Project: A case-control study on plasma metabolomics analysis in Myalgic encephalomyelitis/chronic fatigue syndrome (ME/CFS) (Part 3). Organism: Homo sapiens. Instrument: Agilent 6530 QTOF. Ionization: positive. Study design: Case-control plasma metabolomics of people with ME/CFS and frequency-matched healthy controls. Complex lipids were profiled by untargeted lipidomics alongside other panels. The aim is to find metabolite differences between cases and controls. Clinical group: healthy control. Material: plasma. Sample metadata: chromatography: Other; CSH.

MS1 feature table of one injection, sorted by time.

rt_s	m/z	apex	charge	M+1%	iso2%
458	792.610	4.8e3	-	-	-
458	1321.372	3.9e3	1	92	79
458	413.265	3.9e3	-	-	-
458	752.564	3.5e3	-	-	-
458	533.904	3.2e3	-	-	-
458	199.175	2.8e3	-	-	-
458	480.391	2.8e3	-	-	-
459	214.088	2.7e3	-	-	-
459	829.713	6.4e3	-	-	-
459	817.712	3.7e3	-	-	-
459	258.099	3.5e3	-	-	-
459	692.661	3.1e3	1	67	-
459	411.182	2.7e3	-	-	-
459	592.953	2.6e3	-	-	-
459	835.678	2.6e3	-	-	-
460	649.631	8.3e3	-	-	-
460	829.717	5.1e3	1	72	-
460	630.617	4.8e3	1	51	-
460	230.139	3.7e3	-	-	-
460	749.745	2.6e3	-	-	-
460	709.716	5.3e3	1	58	-
460	236.168	5.0e3	1	27	-
460	735.730	3.3e3	1	65	-
460	551.923	2.9e3	-	-	-
460	667.646	2.8e3	-	-	-
460	450.355	2.4e3	-	-	-
461	604.601	9.7e3	-	-	-
461	723.736	3.3e3	-	-	-
461	818.715	2.9e3	-	-	-
461	812.696	1.1e4	1	57	28
461	834.680	5.1e3	1	53	-
461	723.728	3.8e3	-	-	-
461	794.684	2.5e3	-	-	-
462	300.149	4.9e3	-	-	-
462	666.648	5.4e3	-	-	-
462	605.604	4.4e3	-	-	-
462	606.621	2.8e3	-	-	-
462	159.030	2.6e3	-	-	-
462	368.269	2.4e3	-	-	-
463	281.164	2.8e3	-	-	-
463	684.629	2.8e3	1	55	-
463	644.594	2.4e3	-	-	-
463	656.589	4.1e3	1	39	-
463	684.638	3.3e3	1	44	-
463	698.646	2.9e3	-	-	-
464	370.354	2.6e3	-	-	-
464	625.630	2.7e3	-	-	-
465	258.096	2.7e3	-	-	-
465	550.925	8.0e3	-	-	-
465	369.351	5.6e3	-	-	-
466	426.200	6.9e3	-	-	-
466	302.144	2.7e3	-	-	-
467	195.123	5.1e3	-	-	-
467	692.663	3.3e3	-	-	-
467	151.096	2.6e3	-	-	-
468	136.065	2.8e3	-	-	-
468	631.617	2.8e3	-	-	-
468	352.113	2.4e3	-	-	-
468	748.036	2.7e3	-	-	-
469	144.174	9.7e3	-	-	-
469	254.241	3.1e3	-	-	-
469	538.454	3.1e3	-	-	-
470	122.058	1.2e4	-	-	-
470	242.225	5.0e3	-	-	-
470	178.120	2.4e3	-	-	-
471	228.104	4.6e3	-	-	-
471	256.820	3.2e3	-	-	-
471	250.986	3.1e3	-	-	-
471	548.926	3.8e3	-	-	-
471	559.945	2.4e3	-	-	-
472	300.145	6.2e3	-	-	-
472	566.941	2.8e3	-	-	-
473	252.226	3.1e3	-	-	-
473	532.899	3.8e3	-	-	-
473	258.100	3.3e3	-	-	-
473	214.089	3.0e3	-	-	-
474	350.304	2.7e3	-	-	-
474	651.643	2.4e3	-	-	-
474	624.627	6.4e3	1	42	-
474	650.648	2.9e3	-	-	-
474	219.204	2.8e3	-	-	-
475	230.139	3.7e3	-	-	-
475	269.247	3.5e3	-	-	-
475	242.122	3.3e3	-	-	-
476	122.061	1.1e4	-	-	-
476	536.437	4.8e3	-	-	-
476	748.037	2.7e3	-	-	-
476	323.198	2.6e3	-	-	-
476	559.950	3.2e3	1	56	-
476	538.449	2.9e3	-	-	-
476	159.029	2.4e3	-	-	-
477	551.928	3.8e3	-	-	-
477	957.271	3.0e3	-	-	-
477	933.269	6.1e3	1	86	82
477	283.262	3.7e3	-	-	-
478	153.136	4.3e3	-	-	-
478	958.271	3.5e3	1	83	82
478	250.987	3.5e3	-	-	-
478	480.398	2.7e3	-	-	-
479	242.225	6.1e3	-	-	-
479	238.211	2.8e3	-	-	-
479	206.091	3.7e3	-	-	-
479	166.099	2.5e3	-	-	-
480	723.732	3.7e3	-	-	-
481	618.617	7.0e3	1	43	26
481	680.666	3.7e3	-	-	-
481	258.097	3.3e3	-	-	-
481	196.864	3.1e3	-	-	-
481	592.955	2.7e3	-	-	-
482	302.143	3.3e3	-	-	-
482	724.732	2.6e3	-	-	-
482	454.231	2.5e3	-	-	-
482	737.747	2.5e3	1	61	-
482	467.241	2.4e3	-	-	-
482	1368.377	9.6e3	1	128	-
482	236.167	6.2e3	-	-	-
482	228.104	4.4e3	-	-	-
482	532.901	3.8e3	-	-	-
482	352.247	3.3e3	-	-	-
482	178.123	2.8e3	-	-	-
482	666.633	2.6e3	-	-	-
483	381.286	3.3e3	-	-	-
483	136.064	2.6e3	-	-	-
483	275.276	4.2e3	-	-	-
483	230.138	3.6e3	-	-	-
483	464.380	3.4e3	-	-	-
483	140.903	2.6e3	-	-	-
484	252.227	4.2e3	-	-	-
484	205.189	3.4e3	-	-	-
484	480.393	2.6e3	-	-	-
484	435.319	6.0e3	-	-	-
484	258.101	4.1e3	-	-	-
486	195.122	4.8e3	-	-	-
487	300.288	6.2e3	-	-	-
487	228.107	3.7e3	-	-	-
487	214.093	2.8e3	-	-	-
487	254.823	2.6e3	-	-	-
487	230.139	2.9e3	-	-	-
488	188.057	5.5e3	-	-	-
488	194.118	5.3e3	-	-	-
488	464.372	3.9e3	-	-	-
488	198.862	3.0e3	-	-	-
488	258.097	2.8e3	-	-	-
488	219.203	2.5e3	-	-	-
488	778.604	2.4e3	-	-	-
488	269.251	2.8e3	-	-	-
489	540.468	1.1e4	1	46	-
489	178.120	3.1e3	-	-	-
490	302.145	3.1e3	-	-	-
490	254.238	2.8e3	-	-	-
490	533.906	2.7e3	-	-	-
490	532.900	3.4e3	-	-	-
490	352.242	3.0e3	-	-	-
490	712.679	2.9e3	-	-	-
491	642.600	4.5e3	1	50	-
491	607.565	3.4e3	-	-	-
492	726.693	4.4e3	-	-	-
492	559.948	4.0e3	-	-	-
492	281.256	2.7e3	-	-	-
492	153.137	4.6e3	-	-	-
492	165.113	3.6e3	-	-	-
493	242.121	3.3e3	-	-	-
493	272.261	3.6e3	-	-	-
493	256.822	2.5e3	-	-	-
494	197.177	9.0e3	-	-	-
494	547.922	4.7e3	-	-	-
494	167.150	2.4e3	-	-	-
495	178.118	3.2e3	-	-	-
496	369.353	3.5e3	-	-	-
496	205.189	2.8e3	-	-	-
497	453.228	1.2e4	-	-	-
497	538.452	3.6e3	1	39	-
497	283.261	2.6e3	-	-	-
497	550.628	3.7e3	-	-	-
497	566.945	3.3e3	-	-	-
497	256.819	2.8e3	-	-	-
498	188.055	6.3e3	-	-	-
498	752.763	4.9e3	-	-	-
498	467.242	2.5e3	-	-	-
498	381.291	2.5e3	-	-	-
498	652.651	8.2e3	-	-	-
498	136.065	2.9e3	-	-	-
498	480.393	2.5e3	-	-	-
499	200.073	3.4e3	-	-	-
499	198.180	2.6e3	-	-	-
499	672.624	5.0e3	1	58	-
500	694.680	1.1e4	1	45	15
500	151.096	3.0e3	-	-	-
500	390.286	3.0e3	-	-	-
500	258.097	2.7e3	-	-	-
500	737.747	1.2e4	1	58	16
501	751.763	9.2e3	-	-	-
501	242.224	5.0e3	-	-	-
501	178.120	2.7e3	-	-	-
502	205.187	2.8e3	-	-	-
502	752.567	2.8e3	-	-	-
502	381.285	2.4e3	-	-	-
502	393.286	2.4e3	-	-	-
502	684.618	2.4e3	-	-	-
503	535.424	2.7e3	-	-	-
